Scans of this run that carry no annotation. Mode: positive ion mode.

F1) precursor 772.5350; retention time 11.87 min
mzs = { 142.0842, 184.0716, 255.2068, 313.2723, 314.2823, 342.2802, 362.3054, 363.3062, 364.3223, 712.6002 };
intensities = { 41, 189, 76, 193, 72, 45, 999, 315, 39, 54 };

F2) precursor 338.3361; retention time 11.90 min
mzs = { 93.0685, 97.0630, 97.0997, 100.0742, 107.0839, 114.0894, 121.0993, 135.1160, 149.1318, 338.3401 };
intensities = { 616, 578, 690, 783, 999, 645, 841, 917, 774, 583 };

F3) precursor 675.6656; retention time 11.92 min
mzs = { 114.0906, 135.1163, 156.1357, 163.1463, 184.0730, 303.3050, 321.3143, 322.3157, 338.3407, 339.3436 };
intensities = { 84, 108, 74, 74, 300, 209, 280, 105, 999, 238 };

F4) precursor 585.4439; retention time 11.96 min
mzs = { 107.0839, 119.0842, 135.1148, 145.1012, 149.1303, 173.1312, 261.2198, 307.2248, 335.2589, 585.4503 };
intensities = { 248, 227, 227, 220, 227, 234, 284, 383, 409, 999 };

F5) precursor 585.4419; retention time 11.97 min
mzs = { 121.0994, 133.0999, 135.1154, 147.1166, 161.1312, 187.1468, 307.2254, 335.2571, 567.4402, 585.4501 };
intensities = { 201, 277, 286, 212, 219, 220, 224, 230, 249, 999 };

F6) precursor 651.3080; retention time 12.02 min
mzs = { 473.2388, 559.2681, 560.2756, 577.2772, 587.2576, 588.2683, 619.2880, 620.3008, 649.4909, 651.3163 };
intensities = { 70, 999, 402, 81, 179, 95, 385, 203, 107, 256 };

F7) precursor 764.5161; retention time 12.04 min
mzs = { 124.9992, 184.0728, 185.0777, 186.0765, 215.1787, 233.1894, 261.2208, 307.2261, 335.2578, 761.5952 };
intensities = { 32, 999, 163, 32, 55, 47, 45, 285, 231, 36 };

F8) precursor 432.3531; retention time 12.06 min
mzs = { 135.0770, 151.0756, 152.0813, 164.0813, 165.0884, 173.0947, 189.0936, 191.1061, 192.1090, 203.1104 };
intensities = { 60, 281, 93, 193, 42, 44, 134, 999, 89, 50 };

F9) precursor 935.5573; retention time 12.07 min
mzs = { 117.0912, 491.2691, 657.3467, 681.3466, 769.4041, 769.4852, 770.4902, 771.4938, 773.5198 };
intensities = { 123, 235, 476, 159, 117, 999, 473, 183, 159 };

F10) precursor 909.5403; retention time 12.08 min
mzs = { 190.0993, 234.1978, 313.2682, 491.2604, 653.3158, 659.3632, 747.4964, 769.4847, 770.4937, 909.5516 };
intensities = { 20, 19, 31, 30, 122, 54, 38, 99, 77, 999 };

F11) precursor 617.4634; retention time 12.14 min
mzs = { 339.2475, 393.9745, 413.9754, 415.9738, 455.9881, 475.9891, 477.9878, 540.0055, 558.0193, 561.2786 };
intensities = { 607, 373, 401, 377, 488, 477, 999, 865, 721, 437 };

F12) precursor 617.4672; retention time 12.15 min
mzs = { 289.9380, 335.2182, 339.2501, 455.9872, 477.9893, 540.0032, 558.0087, 561.2846, 615.4563, 617.4747 };
intensities = { 71, 282, 189, 63, 165, 316, 92, 59, 76, 999 };

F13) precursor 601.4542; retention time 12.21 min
mzs = { 94.9426, 95.0871, 122.0984, 132.0909, 237.1606, 256.0787, 313.2888, 436.2492, 598.4366, 599.4703 };
intensities = { 454, 483, 439, 376, 434, 468, 434, 458, 458, 999 };

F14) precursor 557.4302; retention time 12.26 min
mzs = { 119.0856, 123.0405, 157.1079, 165.0880, 181.0860, 187.1519, 284.8136, 311.1686 };
intensities = { 695, 553, 416, 999, 537, 588, 558, 401 };

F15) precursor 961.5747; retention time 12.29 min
mzs = { 97.0274, 146.9086, 337.2710, 681.3541, 683.3634, 684.3678, 736.5347, 791.4687, 959.5771, 961.5848 };
intensities = { 23, 21, 26, 77, 109, 45, 29, 20, 21, 999 };

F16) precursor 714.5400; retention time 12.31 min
mzs = { 245.2264, 250.2523, 262.2525, 263.2562, 272.2568, 280.2632, 504.4774, 516.4766, 517.4789, 534.4880 };
intensities = { 37, 109, 999, 182, 47, 121, 35, 134, 47, 81 };

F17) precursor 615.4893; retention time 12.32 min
mzs = { 182.0489, 196.0645, 243.2101, 250.1100, 261.2198, 335.2581, 337.2721, 544.3298, 612.4017, 615.4941 };
intensities = { 999, 236, 209, 292, 361, 274, 600, 267, 193, 942 };

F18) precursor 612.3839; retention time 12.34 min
mzs = { 182.0486, 184.0469, 194.0499, 196.0646, 250.1113, 544.3321, 545.3411, 556.3301, 557.3342, 612.3929 };
intensities = { 999, 42, 194, 249, 271, 301, 109, 250, 88, 279 };

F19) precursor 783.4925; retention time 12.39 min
mzs = { 146.9809, 184.0722, 185.0751, 210.2234, 362.2990, 505.2827, 519.2906, 577.5139, 599.4974, 783.5003 };
intensities = { 54, 999, 25, 42, 25, 46, 59, 36, 30, 277 };

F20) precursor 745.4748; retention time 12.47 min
mzs = { 147.1161, 148.9995, 179.0737, 184.0723, 324.3152, 491.2646, 492.2722, 495.2903, 496.2913, 550.5175 };
intensities = { 217, 129, 119, 999, 124, 765, 177, 223, 161, 233 };

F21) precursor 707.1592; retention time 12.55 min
mzs = { 134.9791, 287.0152, 357.0751, 551.3373, 593.4522, 594.4648, 597.4867, 607.3836, 705.4482, 707.1650 };
intensities = { 289, 118, 123, 184, 201, 116, 162, 190, 169, 999 };

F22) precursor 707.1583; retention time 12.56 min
mzs = { 134.9791, 223.0622, 285.0077, 299.0617, 355.0697, 356.0576, 357.0686, 597.4877, 705.4457, 707.1682 };
intensities = { 62, 83, 45, 59, 66, 54, 93, 59, 48, 999 };

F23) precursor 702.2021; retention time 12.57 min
mzs = { 184.0727, 223.0641, 225.0426, 285.0086, 299.0631, 355.0691, 356.0704, 359.0288, 371.0999, 429.0904 };
intensities = { 390, 387, 245, 381, 433, 999, 309, 358, 180, 176 };

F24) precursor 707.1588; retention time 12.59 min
mzs = { 223.0630, 225.0578, 285.0090, 299.0623, 301.0595, 355.0695, 356.0697, 357.0681, 361.0251, 707.1685 };
intensities = { 41, 36, 35, 53, 37, 53, 51, 94, 38, 999 };

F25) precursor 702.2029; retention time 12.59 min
mzs = { 223.0636, 225.0426, 285.0092, 299.0612, 355.0700, 356.0707, 357.0673, 359.0282, 371.0990, 429.0875 };
intensities = { 499, 244, 342, 492, 999, 292, 155, 468, 172, 184 };

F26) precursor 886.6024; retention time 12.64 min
mzs = { 323.2711, 341.2805, 357.2780, 358.2841, 494.3273, 495.3315, 496.3241, 850.5938, 884.6036, 886.6102 };
intensities = { 80, 121, 280, 45, 999, 299, 67, 63, 304, 108 };

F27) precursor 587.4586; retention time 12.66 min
mzs = { 135.1164, 147.1163, 149.1330, 173.1312, 261.2200, 309.2415, 335.2574, 495.4194, 558.0182, 569.4541 };
intensities = { 493, 930, 666, 518, 822, 999, 594, 480, 485, 732 };

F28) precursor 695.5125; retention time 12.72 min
mzs = { 131.0822, 133.1028, 193.0800, 262.2538, 293.1452, 522.5333, 552.5395, 554.5460, 693.4800, 695.5228 };
intensities = { 43, 49, 52, 87, 43, 65, 60, 46, 86, 999 };

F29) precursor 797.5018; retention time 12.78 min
mzs = { 91.0309, 184.0719, 261.2251, 519.2946, 520.2897, 521.2961, 629.4781, 794.5600, 795.5131, 795.5608 };
intensities = { 52, 217, 88, 999, 182, 76, 109, 129, 53, 64 };

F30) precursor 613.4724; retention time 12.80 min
mzs = { 109.0994, 135.1150, 147.1163, 163.1454, 173.1312, 259.2046, 261.2180, 335.2562, 337.2748, 613.4812 };
intensities = { 153, 209, 141, 150, 144, 160, 270, 236, 143, 999 };

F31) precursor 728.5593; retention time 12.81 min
mzs = { 259.2392, 272.2579, 276.2690, 277.2754, 294.2787, 368.3112, 530.4905, 548.4986, 622.0297, 685.4417 };
intensities = { 185, 155, 999, 180, 133, 139, 152, 120, 120, 314 };

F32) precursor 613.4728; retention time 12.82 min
mzs = { 109.1002, 133.0997, 147.1158, 161.1314, 259.2051, 261.2205, 335.2585, 337.2731, 595.4726, 613.4818 };
intensities = { 177, 163, 234, 178, 218, 268, 355, 197, 191, 999 };

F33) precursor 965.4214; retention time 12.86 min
mzs = { 109.0964, 519.2908, 520.2920, 797.3345, 797.4326, 797.5163, 798.4080, 798.5211, 799.5255 };
intensities = { 26, 118, 29, 33, 35, 999, 31, 414, 112 };

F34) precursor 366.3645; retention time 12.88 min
mzs = { 109.0956, 133.0999, 284.2939, 285.2925 };
intensities = { 51, 83, 999, 173 };

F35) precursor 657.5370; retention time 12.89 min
mzs = { 149.1289, 163.1482, 187.1457, 201.1640, 243.2108, 261.1843, 265.2530, 275.1998, 357.2801, 358.2829 };
intensities = { 116, 80, 89, 96, 87, 190, 114, 84, 999, 333 };

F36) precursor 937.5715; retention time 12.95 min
mzs = { 335.2608, 347.0929, 574.4901, 659.3593, 660.3656, 681.3433, 682.3515, 775.5286, 776.5352, 937.5845 };
intensities = { 14, 10, 8, 48, 17, 49, 14, 13, 14, 999 };

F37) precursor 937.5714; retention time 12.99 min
mzs = { 313.2711, 314.2782, 335.2593, 659.3633, 660.3642, 681.3471, 682.3461, 775.5396, 776.5389 };
intensities = { 111, 71, 93, 507, 170, 999, 335, 233, 112 };

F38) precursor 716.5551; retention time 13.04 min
mzs = { 252.2701, 253.2687, 264.2670, 265.2409, 265.2686, 282.2805, 283.2880, 506.4873, 518.4908, 519.4977 };
intensities = { 206, 65, 999, 71, 242, 141, 67, 118, 246, 135 };

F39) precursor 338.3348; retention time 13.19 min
mzs = { 86.0590, 97.0996, 102.0905, 109.0972, 114.0937, 121.0969, 125.0936, 135.1143, 265.2690, 338.3382 };
intensities = { 556, 655, 999, 440, 532, 859, 451, 543, 431, 731 };

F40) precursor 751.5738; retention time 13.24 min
mzs = { 148.9967, 182.0566, 195.0648, 215.1780, 345.1687, 357.2332, 357.2812, 358.2843, 359.2991, 647.4144 };
intensities = { 96, 107, 118, 235, 155, 98, 999, 292, 124, 129 };

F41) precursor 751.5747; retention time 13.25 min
mzs = { 181.1208, 221.1572, 247.1703, 275.1989, 340.2745, 345.1669, 357.2780, 358.2822, 359.2766, 647.4201 };
intensities = { 98, 82, 91, 72, 92, 246, 999, 220, 87, 72 };

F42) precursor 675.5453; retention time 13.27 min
mzs = { 149.1317, 215.1787, 221.1523, 247.1683, 261.1844, 265.2523, 275.2003, 339.2684, 357.2778, 358.2823 };
intensities = { 67, 84, 61, 74, 82, 82, 67, 121, 999, 220 };

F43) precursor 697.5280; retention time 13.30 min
mzs = { 163.1125, 203.1385, 323.2546, 324.2551, 397.2682, 401.2624, 415.2570, 573.4863, 695.4922, 697.5366 };
intensities = { 25, 21, 130, 26, 35, 54, 22, 23, 18, 999 };

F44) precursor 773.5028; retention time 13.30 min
mzs = { 184.0746, 237.2219, 277.1780, 311.2561, 406.1921, 413.1993, 495.2964, 496.2965, 519.2921, 520.2963 };
intensities = { 390, 238, 154, 252, 145, 152, 999, 241, 654, 143 };

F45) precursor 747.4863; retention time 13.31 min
mzs = { 148.9965, 184.0694, 307.2254, 308.2265, 469.2950, 491.2623, 492.2654, 493.2931, 497.3030, 621.4908 };
intensities = { 73, 162, 234, 78, 119, 999, 219, 102, 370, 143 };

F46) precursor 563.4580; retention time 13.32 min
mzs = { 121.1012, 135.1144, 149.1295, 173.1319, 215.1791, 233.1901, 234.1891, 307.2268, 313.2708, 314.2719 };
intensities = { 109, 100, 83, 82, 456, 321, 96, 357, 999, 90 };

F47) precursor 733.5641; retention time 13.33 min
mzs = { 149.1312, 161.1324, 181.1241, 195.1383, 247.1645, 249.1867, 339.2667, 357.2792, 358.2819, 359.2941 };
intensities = { 129, 93, 92, 169, 106, 111, 95, 999, 240, 394 };

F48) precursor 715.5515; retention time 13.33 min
mzs = { 149.1320, 163.1451, 195.1375, 217.1922, 221.1544, 249.1847, 357.2765, 358.2834, 359.2924, 360.2962 };
intensities = { 266, 154, 273, 202, 342, 171, 999, 242, 794, 244 };

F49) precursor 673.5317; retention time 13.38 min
mzs = { 141.1281, 163.1485, 221.1511, 253.2528, 263.2350, 281.2469, 299.2551, 339.2674, 357.2751, 358.2780 };
intensities = { 150, 110, 167, 126, 145, 207, 593, 219, 999, 163 };

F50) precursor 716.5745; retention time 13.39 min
mzs = { 149.1311, 161.1321, 177.1250, 213.1661, 252.1570, 323.2728, 341.2825, 342.2868, 416.3142, 417.3174 };
intensities = { 112, 123, 153, 135, 113, 416, 682, 158, 999, 460 };

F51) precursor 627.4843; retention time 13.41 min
mzs = { 106.0458, 107.0848, 145.0600, 237.2159, 266.2455, 312.2538, 381.2739, 542.0038, 624.0308, 625.0287 };
intensities = { 113, 93, 146, 305, 179, 149, 164, 104, 999, 282 };

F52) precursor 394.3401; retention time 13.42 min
mzs = { 134.0939, 135.0960, 148.1145, 322.2523, 323.2639, 379.3120, 394.3459 };
intensities = { 106, 37, 37, 91, 40, 37, 999 };

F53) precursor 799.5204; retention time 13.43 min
mzs = { 175.1249, 184.0730, 337.2765, 519.2450, 519.2913, 520.3000, 521.3214, 522.3074, 631.4680, 632.5118 };
intensities = { 284, 753, 345, 350, 999, 395, 731, 414, 290, 458 };

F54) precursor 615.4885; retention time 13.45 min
mzs = { 109.0976, 121.1020, 133.1002, 147.1143, 161.1316, 261.2202, 335.2567, 337.2754, 523.4547, 597.4899 };
intensities = { 466, 883, 506, 656, 570, 809, 690, 999, 474, 834 };

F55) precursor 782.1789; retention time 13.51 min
mzs = { 184.0727, 185.0732, 223.0614, 301.0576, 355.0723, 356.0714, 357.0680, 358.0664, 359.0395, 373.0990 };
intensities = { 999, 39, 41, 62, 89, 76, 91, 67, 34, 51 };

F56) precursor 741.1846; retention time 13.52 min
mzs = { 149.0448, 167.0540, 225.0419, 239.0928, 281.0526, 299.0614, 300.0616, 344.9753, 359.0277, 415.0372 };
intensities = { 238, 253, 175, 247, 250, 999, 252, 169, 389, 200 };

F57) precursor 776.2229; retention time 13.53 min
mzs = { 223.0630, 285.0097, 299.0615, 355.0702, 356.0713, 357.0685, 359.0287, 360.0280, 371.1001, 429.0898 };
intensities = { 375, 359, 567, 999, 335, 181, 436, 179, 250, 180 };

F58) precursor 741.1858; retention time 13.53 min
mzs = { 149.0436, 167.0552, 225.0436, 239.0939, 281.0515, 299.0615, 300.0628, 344.9781, 359.0277, 415.0358 };
intensities = { 216, 373, 274, 324, 260, 999, 244, 218, 546, 232 };

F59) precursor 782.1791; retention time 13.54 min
mzs = { 184.0725, 223.0614, 299.0604, 301.0593, 355.0667, 356.0732, 357.0679, 358.0717, 359.0613, 782.1878 };
intensities = { 707, 79, 78, 69, 100, 107, 165, 92, 73, 999 };

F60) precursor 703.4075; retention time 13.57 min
mzs = { 184.0721, 483.2267, 497.2780, 645.3713, 646.3760, 647.3608, 671.3881, 672.3908, 673.3771, 703.4110 };
intensities = { 152, 143, 162, 175, 112, 159, 999, 439, 146, 905 };

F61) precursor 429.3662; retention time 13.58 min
mzs = { 137.0906, 149.0942, 163.1100, 165.0903, 166.0920, 177.0896, 191.1057, 205.1225, 219.1407, 233.1535 };
intensities = { 114, 160, 161, 999, 76, 283, 171, 295, 134, 130 };

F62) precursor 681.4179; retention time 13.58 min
mzs = { 457.1754, 481.2089, 513.2410, 514.2426, 537.2731, 569.3022, 570.2990, 591.3552, 625.3674, 626.3675 };
intensities = { 230, 415, 999, 305, 539, 630, 272, 208, 416, 242 };

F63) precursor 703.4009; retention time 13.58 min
mzs = { 228.1489, 497.2753, 575.5129, 631.3247, 645.3706, 671.3785, 672.3912, 685.4036, 689.3905, 703.4070 };
intensities = { 88, 123, 93, 93, 208, 999, 312, 108, 101, 689 };

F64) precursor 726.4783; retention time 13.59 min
mzs = { 496.2714, 513.2334, 551.3229, 552.3318, 569.2983, 600.5021, 625.3636, 681.4250, 685.4360, 686.4386 };
intensities = { 193, 172, 171, 215, 281, 180, 292, 222, 999, 507 };

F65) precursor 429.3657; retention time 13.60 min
mzs = { 149.0955, 163.1111, 165.0906, 166.0935, 175.1111, 177.0900, 187.1089, 191.1056, 205.1229, 219.1382 };
intensities = { 126, 141, 999, 83, 55, 256, 62, 208, 223, 99 };

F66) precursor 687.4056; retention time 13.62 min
mzs = { 85.1006, 161.1303, 575.5027, 576.5103, 577.5126, 684.5031, 685.4337, 685.5366, 685.5785, 687.4126 };
intensities = { 29, 44, 160, 30, 27, 26, 592, 95, 55, 999 };

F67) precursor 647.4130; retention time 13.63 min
mzs = { 367.1022, 423.1688, 424.1691, 479.2325, 480.2336, 481.2361, 535.2950, 536.3010, 591.3604, 647.4214 };
intensities = { 34, 96, 37, 160, 81, 29, 158, 69, 83, 999 };

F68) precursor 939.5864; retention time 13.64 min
mzs = { 338.2838, 659.3677, 660.3743, 661.3778, 683.3652, 684.3748, 777.5362, 939.5996 };
intensities = { 26, 75, 29, 24, 45, 30, 38, 999 };

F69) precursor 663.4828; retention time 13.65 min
mzs = { 439.2045, 495.2635, 496.2712, 551.3295, 552.3347, 553.3250, 576.4611, 607.3880, 647.4133, 663.4854 };
intensities = { 383, 999, 343, 388, 180, 142, 169, 187, 176, 752 };

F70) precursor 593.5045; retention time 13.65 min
mzs = { 81.0703, 95.0836, 245.2300, 257.2474, 263.2322, 310.3068, 313.2734, 314.2783, 337.2721, 575.5020 };
intensities = { 120, 160, 146, 150, 214, 153, 999, 203, 610, 236 };

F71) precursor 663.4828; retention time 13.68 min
mzs = { 383.1335, 439.2034, 440.2080, 495.2659, 496.2696, 551.3302, 552.3318, 553.3244, 607.3930, 663.4896 };
intensities = { 98, 485, 129, 999, 349, 543, 256, 81, 200, 245 };

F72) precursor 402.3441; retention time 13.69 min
mzs = { 108.0558, 136.0509, 137.0586, 138.0664, 149.0584, 150.0658, 163.0741, 177.0895, 191.1038, 402.3476 };
intensities = { 76, 271, 999, 264, 53, 96, 141, 832, 79, 165 };

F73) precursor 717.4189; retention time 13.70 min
mzs = { 497.2842, 514.2352, 669.4044, 670.4107, 671.4061, 687.4156, 702.3976, 703.4005, 704.4190, 717.4277 };
intensities = { 235, 132, 799, 453, 193, 162, 999, 489, 142, 192 };

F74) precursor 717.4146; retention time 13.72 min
mzs = { 402.2857, 416.3034, 497.2744, 669.4018, 670.4053, 671.4160, 687.4129, 702.4035, 703.4069, 704.3982 };
intensities = { 191, 124, 207, 999, 539, 165, 151, 982, 482, 127 };

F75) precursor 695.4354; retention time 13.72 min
mzs = { 423.1708, 479.2323, 480.2351, 509.2412, 535.2957, 536.2994, 591.3579, 592.3630, 647.4199, 648.4205 };
intensities = { 164, 413, 147, 159, 999, 428, 825, 257, 406, 180 };

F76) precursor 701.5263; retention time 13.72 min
mzs = { 95.0833, 183.0391, 401.2650, 402.2630, 573.4891, 574.4909, 575.4981, 641.5101, 642.5066, 671.3905 };
intensities = { 74, 79, 999, 180, 143, 104, 119, 126, 91, 81 };

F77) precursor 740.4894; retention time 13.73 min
mzs = { 479.2345, 509.2476, 535.2975, 536.3052, 591.3657, 592.3621, 639.3791, 647.4240, 648.4214, 695.4381 };
intensities = { 223, 131, 601, 175, 472, 331, 175, 999, 322, 122 };

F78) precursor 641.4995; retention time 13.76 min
mzs = { 106.0490, 145.0597, 163.0705, 237.2205, 238.2236, 266.2479, 294.2409, 312.2521, 381.2743, 399.2838 };
intensities = { 179, 550, 168, 999, 173, 505, 304, 195, 215, 187 };

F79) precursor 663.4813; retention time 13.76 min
mzs = { 421.2674, 439.2032, 495.2669, 496.2676, 551.3256, 552.3311, 576.4604, 577.4652, 607.3926, 663.4909 };
intensities = { 242, 131, 345, 137, 150, 101, 247, 72, 101, 999 };

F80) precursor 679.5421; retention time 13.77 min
mzs = { 109.0996, 113.0589, 199.1499, 205.1602, 219.2070, 245.2225, 283.2405, 301.2526, 302.2583, 319.2610 };
intensities = { 108, 247, 116, 160, 134, 110, 169, 999, 274, 247 };

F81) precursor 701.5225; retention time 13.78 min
mzs = { 125.0202, 323.2537, 401.2658, 402.2674, 403.2765, 641.5132, 699.5185, 701.5320 };
intensities = { 37, 45, 999, 249, 48, 21, 21, 716 };

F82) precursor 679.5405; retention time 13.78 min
mzs = { 113.0597, 131.0867, 135.1139, 205.1578, 219.2096, 245.2251, 283.2396, 301.2522, 302.2540, 319.2628 };
intensities = { 473, 112, 92, 127, 217, 88, 129, 999, 169, 297 };

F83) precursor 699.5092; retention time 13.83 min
mzs = { 125.0197, 261.2272, 321.2393, 323.2555, 401.1935, 401.2651, 402.2701, 573.4876, 641.5116, 699.5159 };
intensities = { 47, 39, 225, 44, 46, 999, 159, 120, 54, 316 };

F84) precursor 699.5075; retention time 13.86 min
mzs = { 125.0215, 135.1184, 321.2388, 322.2448, 401.2655, 402.2710, 573.4828, 597.4806, 697.4974, 699.5143 };
intensities = { 51, 37, 465, 91, 999, 221, 81, 68, 76, 791 };

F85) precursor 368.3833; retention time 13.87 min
mzs = { 123.0435, 130.1550, 131.1614, 256.2645, 311.2013, 312.3237, 313.3417, 366.2173, 368.3872 };
intensities = { 46, 182, 59, 111, 53, 413, 63, 55, 999 };

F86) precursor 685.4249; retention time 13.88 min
mzs = { 112.9994, 161.1266, 169.0277, 263.2316, 571.4787, 573.4796, 575.5006, 576.5015, 683.5328, 685.4348 };
intensities = { 61, 62, 112, 71, 176, 60, 276, 113, 101, 999 };

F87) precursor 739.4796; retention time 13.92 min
mzs = { 439.2027, 495.2687, 511.2610, 551.3327, 567.3196, 568.3223, 623.3865, 624.3820, 679.4452, 680.4569 };
intensities = { 232, 257, 525, 166, 999, 305, 665, 422, 442, 166 };

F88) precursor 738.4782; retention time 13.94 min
mzs = { 439.2061, 495.2654, 511.2592, 512.2641, 567.3243, 568.3257, 623.3848, 624.3862, 679.4448, 680.4484 };
intensities = { 242, 228, 999, 384, 976, 360, 913, 294, 492, 255 };

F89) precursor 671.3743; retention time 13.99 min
mzs = { 105.0747, 107.0838, 181.0827, 223.0607, 235.1337, 285.0098, 300.0714, 401.2613, 609.4677, 669.5023 };
intensities = { 475, 621, 572, 497, 464, 734, 756, 745, 561, 999 };

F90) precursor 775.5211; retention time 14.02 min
mzs = { 91.0381, 239.0825, 401.2054, 401.2666, 438.1890, 476.3322, 497.3063, 519.2878, 520.2929, 775.5284 };
intensities = { 55, 37, 30, 203, 38, 31, 132, 137, 54, 999 };

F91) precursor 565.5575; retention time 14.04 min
mzs = { 281.2903, 282.2795, 283.2821, 299.3081, 300.3132, 309.3256, 310.2650, 310.3095, 311.3150, 327.3406 };
intensities = { 142, 999, 190, 95, 62, 100, 73, 886, 162, 96 };

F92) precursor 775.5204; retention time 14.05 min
mzs = { 239.2403, 313.2719, 314.2768, 337.2779, 401.2597, 497.3081, 498.3113, 519.2926, 520.2914, 775.5311 };
intensities = { 14, 20, 13, 14, 18, 167, 36, 117, 37, 999 };

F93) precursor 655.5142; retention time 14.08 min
mzs = { 106.0494, 145.0598, 233.2242, 251.2363, 280.2667, 281.2599, 308.2589, 326.2674, 395.2846, 413.2962 };
intensities = { 154, 762, 373, 713, 999, 215, 742, 491, 304, 416 };

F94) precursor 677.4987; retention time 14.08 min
mzs = { 128.0315, 435.2805, 436.2809, 493.2510, 549.3132, 590.4727, 591.4847, 605.3815, 661.4344, 677.5071 };
intensities = { 56, 138, 48, 59, 100, 116, 77, 55, 69, 999 };

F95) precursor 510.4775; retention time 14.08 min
mzs = { 193.0841, 196.1996, 208.2054, 209.2136, 224.2397, 226.2141, 227.2190, 236.2369, 264.2777, 494.4946 };
intensities = { 43, 65, 999, 73, 36, 133, 37, 107, 55, 55 };

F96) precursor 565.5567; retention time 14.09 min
mzs = { 281.2961, 282.2789, 283.2820, 284.2850, 299.3059, 300.3069, 309.3256, 310.3099, 311.3132, 327.3368 };
intensities = { 143, 988, 173, 27, 178, 49, 136, 999, 226, 179 };

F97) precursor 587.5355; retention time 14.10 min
mzs = { 123.0421, 261.2196, 267.0956, 313.2750, 413.9812, 558.0168 };
intensities = { 193, 184, 142, 130, 156, 999 };

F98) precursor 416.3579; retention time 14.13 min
mzs = { 119.0823, 123.0752, 137.0585, 150.0681, 151.0753, 152.0806, 153.0794, 165.0940, 191.1067, 205.1170 };
intensities = { 116, 64, 41, 219, 999, 155, 35, 40, 208, 59 };

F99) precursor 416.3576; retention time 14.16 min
mzs = { 123.0791, 150.0673, 151.0742, 152.0788, 164.0832, 177.0901, 191.1064, 192.1101, 205.1226, 416.3626 };
intensities = { 40, 222, 999, 184, 44, 62, 313, 32, 42, 170 };

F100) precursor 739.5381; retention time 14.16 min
mzs = { 461.2886, 462.2921, 511.2607, 567.3205, 568.3182, 591.3637, 625.3815, 637.5074, 647.4303, 739.5446 };
intensities = { 575, 181, 89, 86, 67, 157, 72, 72, 73, 999 };

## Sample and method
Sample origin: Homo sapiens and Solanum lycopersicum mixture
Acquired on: maXis
Preparation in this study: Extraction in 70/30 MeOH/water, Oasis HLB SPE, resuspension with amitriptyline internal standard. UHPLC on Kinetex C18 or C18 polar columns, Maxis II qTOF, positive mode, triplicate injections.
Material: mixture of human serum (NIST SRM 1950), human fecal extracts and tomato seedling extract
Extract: 70/30 methanol/water, SPE Oasis HLB
Serum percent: 20
Dataset: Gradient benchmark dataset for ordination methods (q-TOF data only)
